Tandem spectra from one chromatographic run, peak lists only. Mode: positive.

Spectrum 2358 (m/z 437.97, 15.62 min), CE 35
393.96 , 100.00

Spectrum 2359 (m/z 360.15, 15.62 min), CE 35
126.55 , 11.47
132.98 , 10.10
145.08 , 12.47
169.09 , 8.26
197.92 , 16.64
214.06 , 21.14
221.09 , 11.70
254.64 , 10.28
258.86 , 8.73
260.05 , 6.85
271.08 , 13.67
277.56 , 27.78
289.86 , 33.94
307.90 , 27.10
325.26 , 51.03
325.91 , 100.00
343.08 , 97.36
343.88 , 81.74

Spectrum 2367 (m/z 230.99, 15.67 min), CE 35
110.15 , 43.82
120.66 , 17.13
141.88 , 4.28
143.18 , 16.19
147.21 , 16.83
161.29 , 19.79
168.72 , 4.85
171.05 , 13.98
172.17 , 9.21
172.94 , 19.74
182.75 , 21.85
194.87 , 18.63
200.77 , 8.45
203.39 , 8.70
211.03 , 16.17
212.20 , 6.06
213.10 , 100.00

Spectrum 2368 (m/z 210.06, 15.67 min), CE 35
174.84 , 6.52
192.82 , 100.00

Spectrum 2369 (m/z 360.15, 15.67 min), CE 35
163.79 , 4.03
179.95 , 8.59
186.24 , 6.29
214.07 , 4.89
223.86 , 4.71
248.10 , 14.10
260.03 , 4.78
276.46 , 6.35
277.85 , 8.29
289.82 , 22.86
307.78 , 15.34
324.87 , 25.68
325.79 , 98.00
342.92 , 40.92
343.87 , 100.00

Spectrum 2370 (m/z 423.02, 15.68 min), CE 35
230.97 , 8.97
316.79 , 11.30
318.75 , 6.01
361.05 , 4.82
377.31 , 6.95
379.03 , 7.46
404.96 , 100.00

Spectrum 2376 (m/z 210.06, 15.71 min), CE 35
174.89 , 6.38
192.82 , 100.00

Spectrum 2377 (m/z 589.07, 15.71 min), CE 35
276.93 , 11.64
306.98 , 23.34
318.95 , 4.28
336.89 , 8.50
366.97 , 21.95
391.03 , 13.09
396.95 , 22.25
409.09 , 69.04
426.99 , 100.00
543.94 , 4.02
545.12 , 6.92
570.98 , 6.77

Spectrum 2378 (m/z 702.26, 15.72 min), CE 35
332.68 , 100.00

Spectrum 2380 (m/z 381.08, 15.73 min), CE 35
180.90 , 7.92
186.17 , 6.51
200.34 , 13.12
200.95 , 18.10
201.98 , 44.38
215.94 , 31.10
219.05 , 33.67
220.02 , 26.15
241.88 , 13.02
247.34 , 7.46
254.07 , 8.75
256.03 , 6.73
257.85 , 8.31
318.77 , 6.45
319.91 , 9.84
336.29 , 6.26
337.92 , 31.93
363.97 , 100.00

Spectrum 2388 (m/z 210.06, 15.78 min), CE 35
174.88 , 6.90
192.81 , 100.00

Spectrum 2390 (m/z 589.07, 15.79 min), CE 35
276.92 , 11.63
306.91 , 27.93
318.93 , 5.45
336.94 , 7.77
366.94 , 26.56
390.95 , 12.70
396.96 , 19.20
408.43 , 5.34
409.04 , 59.13
426.94 , 100.00
545.01 , 6.08
571.08 , 7.37

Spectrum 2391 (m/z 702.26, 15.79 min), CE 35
337.27 , 25.22
475.76 , 41.58
492.06 , 17.88
551.76 , 100.00

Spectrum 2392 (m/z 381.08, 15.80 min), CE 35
199.98 , 6.05
201.08 , 33.01
201.98 , 45.41
204.11 , 11.69
215.92 , 37.48
218.02 , 9.58
219.10 , 60.01
220.09 , 41.50
221.96 , 7.84
229.99 , 14.54
297.88 , 6.36
302.08 , 8.55
309.71 , 13.92
317.90 , 14.27
320.04 , 13.85
338.05 , 63.38
345.91 , 20.48
363.87 , 100.00

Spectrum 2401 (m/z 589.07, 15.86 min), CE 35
276.98 , 11.90
306.87 , 21.01
318.89 , 4.13
336.89 , 7.83
366.91 , 21.96
390.98 , 11.47
397.04 , 19.84
409.07 , 54.00
427.06 , 100.00
545.07 , 6.67
570.88 , 8.88

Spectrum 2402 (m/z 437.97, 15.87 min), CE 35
332.93 , 7.75
376.97 , 5.44
393.96 , 18.48
395.07 , 17.11
402.95 , 10.54
420.89 , 100.00

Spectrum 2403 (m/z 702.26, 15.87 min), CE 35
519.69 , 45.83
555.39 , 100.00
683.41 , 65.62

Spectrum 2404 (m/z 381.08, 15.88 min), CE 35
200.17 , 5.96
201.07 , 46.51
202.00 , 43.65
216.02 , 32.98
217.91 , 14.22
218.98 , 35.11
220.01 , 33.57
229.93 , 5.24
241.95 , 18.02
253.89 , 24.63
275.95 , 11.16
307.02 , 5.43
320.03 , 10.93
335.96 , 10.07
338.14 , 38.01
346.11 , 17.02
363.98 , 100.00
372.77 , 5.22

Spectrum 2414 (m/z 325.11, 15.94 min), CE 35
268.12 , 100.00
269.20 , 22.90
289.05 , 4.50

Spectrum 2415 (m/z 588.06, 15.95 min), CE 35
363.91 , 7.07
382.04 , 21.88
395.12 , 7.79
396.00 , 8.18
407.13 , 10.51
408.10 , 15.81
424.96 , 20.89
425.87 , 31.03
544.04 , 100.00
570.17 , 5.08

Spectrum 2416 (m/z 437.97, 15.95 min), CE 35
333.00 , 6.32
376.93 , 5.09
393.91 , 12.30
395.05 , 17.85
402.88 , 10.28
420.97 , 100.00

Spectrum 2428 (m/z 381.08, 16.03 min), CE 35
200.94 , 64.16
213.25 , 4.07
219.02 , 38.87
246.92 , 4.26
250.92 , 6.03
274.99 , 11.79
276.90 , 4.97
319.00 , 10.10
336.89 , 37.84
344.94 , 9.74
363.01 , 100.00

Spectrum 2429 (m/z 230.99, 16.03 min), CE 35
67.95 , 5.11
109.93 , 8.83
110.75 , 4.87
115.01 , 5.38
140.16 , 6.58
141.01 , 10.44
142.95 , 8.56
145.06 , 19.49
158.87 , 9.97
166.91 , 6.95
171.01 , 9.01
183.19 , 5.16
184.87 , 10.07
186.81 , 7.23
189.20 , 10.61
189.97 , 9.81
212.02 , 15.04
213.09 , 100.00

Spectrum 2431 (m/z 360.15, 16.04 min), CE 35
145.96 , 4.48
198.02 , 7.79
199.10 , 9.43
227.14 , 4.48
259.46 , 5.17
273.10 , 7.84
277.54 , 7.55
287.11 , 4.04
288.90 , 10.63
290.09 , 18.14
298.90 , 4.49
305.22 , 6.52
307.40 , 4.85
325.12 , 14.69
325.95 , 100.00
342.19 , 6.62
343.15 , 61.28
343.83 , 65.67

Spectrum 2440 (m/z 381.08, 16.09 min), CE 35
179.05 , 4.98
200.94 , 71.83
218.95 , 66.94
233.16 , 4.95
274.91 , 13.11
290.83 , 8.01
305.13 , 6.18
314.16 , 5.64
319.01 , 29.15
320.82 , 9.06
335.12 , 10.54
336.27 , 7.58
337.02 , 54.59
344.96 , 9.29
362.97 , 100.00

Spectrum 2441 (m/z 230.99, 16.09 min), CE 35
82.85 , 7.98
96.94 , 7.58
113.80 , 13.09
130.99 , 9.30
140.39 , 20.54
144.92 , 14.34
158.84 , 20.03
167.00 , 10.94
168.84 , 8.90
177.16 , 11.28
183.14 , 19.86
185.08 , 45.09
202.03 , 11.09
203.05 , 15.14
208.87 , 26.76
211.73 , 28.56
212.91 , 100.00
213.55 , 22.18

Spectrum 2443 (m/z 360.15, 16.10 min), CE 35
162.85 , 5.88
199.03 , 6.82
229.04 , 4.01
254.86 , 11.35
259.60 , 5.44
272.79 , 5.84
287.14 , 5.52
289.80 , 10.78
299.23 , 6.24
307.83 , 13.98
325.29 , 36.28
325.97 , 67.09
341.16 , 4.86
342.86 , 23.94
343.83 , 100.00

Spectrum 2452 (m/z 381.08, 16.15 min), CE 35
200.92 , 29.08
218.93 , 56.79
275.11 , 10.35
290.80 , 5.04
318.90 , 11.80
335.81 , 7.84
337.05 , 40.55
344.94 , 13.39
362.98 , 100.00

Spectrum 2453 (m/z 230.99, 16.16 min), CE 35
123.04 , 9.66
127.90 , 10.01
140.03 , 8.67
143.01 , 17.90
145.07 , 23.91
146.68 , 9.61
153.96 , 10.95
154.99 , 12.41
158.78 , 13.96
167.97 , 8.69
168.88 , 24.90
184.97 , 100.00
186.78 , 11.62
195.02 , 18.36
202.01 , 14.59
203.11 , 10.78
213.13 , 53.91
213.81 , 8.19

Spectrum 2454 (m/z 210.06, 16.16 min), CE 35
174.85 , 6.02
192.86 , 100.00

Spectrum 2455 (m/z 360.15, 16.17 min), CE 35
133.16 , 6.09
144.78 , 4.52
162.75 , 6.23
180.13 , 6.31
198.07 , 4.48
198.96 , 10.17
214.00 , 9.64
255.03 , 9.70
270.97 , 13.04
289.07 , 4.24
290.09 , 15.34
299.07 , 9.76
307.34 , 4.53
315.15 , 5.18
324.63 , 21.85
325.83 , 100.00
343.13 , 77.00
343.97 , 74.80

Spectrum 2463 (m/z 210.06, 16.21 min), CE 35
174.95 , 6.21
192.80 , 100.00

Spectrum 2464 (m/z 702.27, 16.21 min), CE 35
457.15 , 79.54
491.38 , 81.93
567.54 , 100.00

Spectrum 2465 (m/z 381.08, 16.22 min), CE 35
199.90 , 5.25
200.87 , 17.88
201.99 , 22.46
215.76 , 14.65
217.94 , 4.37
219.16 , 17.47
219.96 , 21.50
229.86 , 7.35
253.99 , 21.77
258.04 , 4.95
259.80 , 7.50
265.89 , 5.18
275.98 , 5.30
291.88 , 5.13
337.27 , 5.61
337.94 , 31.25
345.91 , 7.48
363.96 , 100.00

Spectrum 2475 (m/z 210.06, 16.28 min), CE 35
174.85 , 6.68
192.80 , 100.00

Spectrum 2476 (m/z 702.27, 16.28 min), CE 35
309.23 , 18.08
391.25 , 32.52
611.54 , 71.00
612.72 , 100.00

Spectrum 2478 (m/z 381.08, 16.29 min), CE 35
199.85 , 5.27
200.96 , 22.51
201.93 , 14.32
204.07 , 5.10
215.91 , 11.17
219.04 , 7.64
219.98 , 11.19
230.00 , 5.60
275.90 , 9.64
292.01 , 10.36
298.01 , 4.81
319.93 , 11.25
337.98 , 31.74
346.03 , 11.65
352.54 , 4.12
363.98 , 100.00

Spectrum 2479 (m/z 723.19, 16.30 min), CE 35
560.75 , 48.05
570.05 , 57.62
625.26 , 100.00

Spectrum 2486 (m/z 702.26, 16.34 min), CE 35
337.71 , 45.97
509.99 , 47.63
540.11 , 32.64
595.80 , 68.07
666.84 , 100.00

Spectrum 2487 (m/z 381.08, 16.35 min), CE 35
200.90 , 25.93
201.98 , 36.01
204.00 , 6.11
214.43 , 5.92
215.92 , 18.74
219.03 , 27.98
219.92 , 35.08
244.14 , 8.73
248.00 , 9.22
257.93 , 6.38
275.99 , 14.12
291.93 , 9.69
292.79 , 5.99
319.67 , 7.97
320.33 , 5.92
335.97 , 7.35
337.99 , 45.12
363.95 , 100.00

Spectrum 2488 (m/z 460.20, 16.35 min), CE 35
144.94 , 30.52
163.15 , 21.01
253.05 , 14.73
258.76 , 45.58
263.48 , 19.52
279.95 , 100.00
282.23 , 28.10
289.02 , 61.67
297.89 , 85.40
309.34 , 16.26
324.75 , 68.51
328.08 , 10.36
345.14 , 28.78
370.18 , 63.38
381.31 , 10.99
416.26 , 56.88
442.25 , 40.14
443.14 , 45.53

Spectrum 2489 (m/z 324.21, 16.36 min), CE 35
268.10 , 100.00

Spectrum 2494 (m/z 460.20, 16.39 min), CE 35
145.04 , 31.08
228.90 , 21.51
262.08 , 20.23
279.87 , 100.00
284.03 , 44.90
288.56 , 26.61
297.17 , 34.38
297.92 , 53.61
307.07 , 15.05
324.98 , 54.88
328.21 , 29.91
342.94 , 11.33
345.27 , 20.75
354.13 , 18.30
361.08 , 22.41
380.05 , 15.54
398.10 , 23.19
416.10 , 36.94

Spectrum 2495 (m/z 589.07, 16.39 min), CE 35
276.88 , 9.63
306.92 , 23.83
319.11 , 4.15
336.87 , 11.83
367.04 , 25.12
391.01 , 10.38
396.99 , 23.80
408.93 , 62.11
426.93 , 100.00
544.84 , 6.78
570.97 , 6.41

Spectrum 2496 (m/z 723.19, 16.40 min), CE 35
583.04 , 100.00

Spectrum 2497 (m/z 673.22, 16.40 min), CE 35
358.98 , 37.65
429.16 , 14.62
463.19 , 18.80
479.03 , 47.05
479.99 , 26.15
492.84 , 66.16
539.19 , 100.00
628.74 , 25.95

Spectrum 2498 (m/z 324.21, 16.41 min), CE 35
268.12 , 100.00

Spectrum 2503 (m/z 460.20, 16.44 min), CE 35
162.86 , 17.99
227.40 , 5.76
258.74 , 24.73
276.97 , 8.18
279.42 , 40.31
280.15 , 39.38
297.85 , 100.00
306.78 , 24.68
309.16 , 8.76
324.62 , 46.66
345.09 , 53.37
355.18 , 6.92
361.20 , 65.04
363.83 , 14.64
385.19 , 5.57
415.59 , 16.47
416.56 , 11.58
442.51 , 12.94

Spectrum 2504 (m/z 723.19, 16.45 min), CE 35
332.25 , 36.25
369.13 , 27.29
530.83 , 100.00

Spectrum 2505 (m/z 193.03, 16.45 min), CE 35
146.80 , 33.01
156.92 , 14.73
174.85 , 100.00

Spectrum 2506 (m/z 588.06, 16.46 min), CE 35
276.98 , 8.37
306.86 , 25.61
336.88 , 6.62
366.98 , 22.58
390.98 , 13.81
396.94 , 20.46
408.98 , 71.68
426.96 , 100.00
570.94 , 6.70

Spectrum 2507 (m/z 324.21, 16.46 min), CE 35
268.14 , 100.00

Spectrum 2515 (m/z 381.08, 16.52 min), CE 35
200.86 , 41.82
218.91 , 33.50
251.18 , 4.88
252.03 , 4.11
274.91 , 11.62
291.01 , 5.64
319.01 , 8.33
336.30 , 7.96
337.01 , 47.58
345.08 , 5.13
362.98 , 100.00

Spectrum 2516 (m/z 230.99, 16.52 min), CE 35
113.83 , 10.96
127.02 , 9.22
143.98 , 5.83
145.35 , 7.63
146.69 , 7.66
156.91 , 6.15
158.88 , 12.78
167.98 , 11.60
168.91 , 9.41
177.08 , 10.42
183.83 , 15.39
184.96 , 57.67
194.99 , 8.44
199.03 , 6.85
203.09 , 7.34
212.07 , 23.24
212.99 , 100.00
221.85 , 6.27

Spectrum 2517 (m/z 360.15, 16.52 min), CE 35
146.97 , 5.07
162.97 , 5.50
199.02 , 12.38
259.47 , 6.27
289.33 , 6.63
307.99 , 16.60
325.74 , 100.00
343.06 , 23.68
343.85 , 80.18
345.93 , 4.14

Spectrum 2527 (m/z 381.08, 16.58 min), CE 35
200.99 , 44.73
218.98 , 56.79
274.95 , 14.93
290.66 , 7.44
319.05 , 11.20
334.90 , 5.95
336.91 , 49.07
345.05 , 9.67
363.04 , 100.00

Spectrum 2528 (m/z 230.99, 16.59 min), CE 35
69.90 , 8.20
84.00 , 15.23
102.03 , 21.61
129.75 , 8.08
143.00 , 16.78
145.34 , 9.07
158.85 , 9.47
168.93 , 32.84
170.84 , 8.02
175.02 , 9.17
184.20 , 19.60
184.97 , 91.50
186.28 , 11.41
194.95 , 16.75
202.91 , 22.45
210.38 , 8.81
212.33 , 24.46
213.07 , 100.00

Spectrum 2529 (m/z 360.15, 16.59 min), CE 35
126.79 , 10.21
149.04 , 4.83
172.96 , 6.08
180.96 , 6.06
199.11 , 11.18
211.00 , 5.75
246.23 , 4.29
259.86 , 8.97
270.88 , 4.45
288.89 , 7.92
289.91 , 26.49
299.08 , 4.43
307.94 , 13.45
324.77 , 13.57
325.86 , 100.00
343.15 , 49.49
343.91 , 79.49

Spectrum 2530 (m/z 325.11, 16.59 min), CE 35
268.12 , 100.00
269.16 , 17.21
288.87 , 5.59

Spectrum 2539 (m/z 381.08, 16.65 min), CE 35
200.92 , 45.43
201.97 , 4.23
219.04 , 44.12
275.08 , 6.63
319.12 , 9.23
337.01 , 38.09
344.99 , 13.67
362.85 , 100.00

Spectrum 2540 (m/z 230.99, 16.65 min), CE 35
98.45 , 4.66
115.03 , 7.05
126.94 , 8.30
135.10 , 8.26
143.06 , 7.81
148.84 , 8.23
158.88 , 7.76
168.71 , 55.81
184.80 , 76.86
185.98 , 4.92
194.97 , 8.25
202.37 , 15.60
203.13 , 9.37
212.99 , 100.00

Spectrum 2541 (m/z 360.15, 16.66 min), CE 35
181.04 , 7.53
213.84 , 4.58
229.04 , 4.05
246.16 , 4.59
259.93 , 7.92
264.77 , 5.79
270.91 , 5.69
277.88 , 4.62
289.79 , 23.06
299.15 , 4.51
307.76 , 6.52
315.12 , 4.71
324.50 , 6.21
325.84 , 100.00
337.20 , 8.38
343.18 , 59.81
343.92 , 58.69
352.16 , 5.24

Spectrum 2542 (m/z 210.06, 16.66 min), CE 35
174.86 , 6.79
192.78 , 100.00

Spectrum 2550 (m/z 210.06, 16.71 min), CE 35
174.85 , 6.45
192.83 , 100.00

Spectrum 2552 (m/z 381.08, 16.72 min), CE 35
200.92 , 15.50
201.91 , 20.51
203.97 , 8.01
215.91 , 21.37
218.01 , 8.56
219.07 , 18.60
219.99 , 19.75
229.85 , 11.82
235.91 , 11.97
241.99 , 9.67
257.96 , 18.43
292.17 , 9.80
297.77 , 8.29
319.88 , 8.80
335.93 , 7.37
338.07 , 55.66
345.82 , 14.70
363.95 , 100.00

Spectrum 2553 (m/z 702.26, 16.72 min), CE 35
393.18 , 41.04
519.79 , 60.25
589.24 , 100.00
603.78 , 54.05

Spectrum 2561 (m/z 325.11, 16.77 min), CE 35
268.16 , 100.00
269.13 , 20.59
288.80 , 4.81

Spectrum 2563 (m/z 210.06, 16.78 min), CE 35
174.88 , 6.08
192.80 , 100.00

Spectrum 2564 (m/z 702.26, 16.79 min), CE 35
491.92 , 39.82
544.47 , 42.92
568.09 , 100.00

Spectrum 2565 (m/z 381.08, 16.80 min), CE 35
200.94 , 27.12
202.02 , 40.84
215.95 , 14.18
217.94 , 8.12
219.06 , 22.14
219.95 , 26.07
229.93 , 11.35
253.97 , 8.62
258.04 , 10.61
275.97 , 15.27
277.13 , 6.97
292.04 , 7.19
308.60 , 14.92
320.04 , 18.48
336.10 , 25.32
338.02 , 64.36
345.94 , 20.26
363.97 , 100.00

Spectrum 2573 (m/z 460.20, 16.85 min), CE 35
185.16 , 16.70
188.98 , 6.41
229.15 , 23.16
258.63 , 6.62
280.04 , 100.00
297.63 , 45.80
298.23 , 34.47
306.62 , 41.38
309.30 , 11.86
324.61 , 62.21
328.07 , 12.49
342.62 , 11.65
345.10 , 38.96
352.03 , 8.26
361.30 , 37.48
415.93 , 30.52
441.93 , 14.77
443.45 , 6.85

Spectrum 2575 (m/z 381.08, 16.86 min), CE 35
147.22 , 4.33
199.93 , 10.09
200.95 , 30.18
202.04 , 19.18
215.87 , 27.81
218.89 , 27.17
220.02 , 20.65
230.15 , 4.98
253.93 , 17.87
291.88 , 8.61
299.99 , 8.93
320.11 , 4.44
322.95 , 5.18
335.90 , 15.08
337.44 , 22.24
338.19 , 39.87
345.53 , 13.81
364.00 , 100.00

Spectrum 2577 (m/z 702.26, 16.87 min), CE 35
431.41 , 100.00
580.29 , 40.41

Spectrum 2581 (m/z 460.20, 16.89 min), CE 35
144.79 , 29.71
211.08 , 11.85
227.50 , 12.42
252.98 , 9.03
258.66 , 10.78
280.04 , 73.54
288.89 , 27.12
297.86 , 100.00
309.67 , 11.30
324.16 , 31.69
325.05 , 44.92
345.11 , 41.89
361.21 , 40.09
369.93 , 18.29
400.95 , 11.26
416.38 , 17.59
424.41 , 13.60
442.00 , 26.71

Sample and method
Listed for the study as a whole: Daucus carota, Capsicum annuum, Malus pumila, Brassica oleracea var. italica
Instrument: LTQ-FT (Thermo Fisher Scientific)
Run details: tissue: root; isolate: KDRI2022_SE62_KP003; organism: Daucus carota
Project: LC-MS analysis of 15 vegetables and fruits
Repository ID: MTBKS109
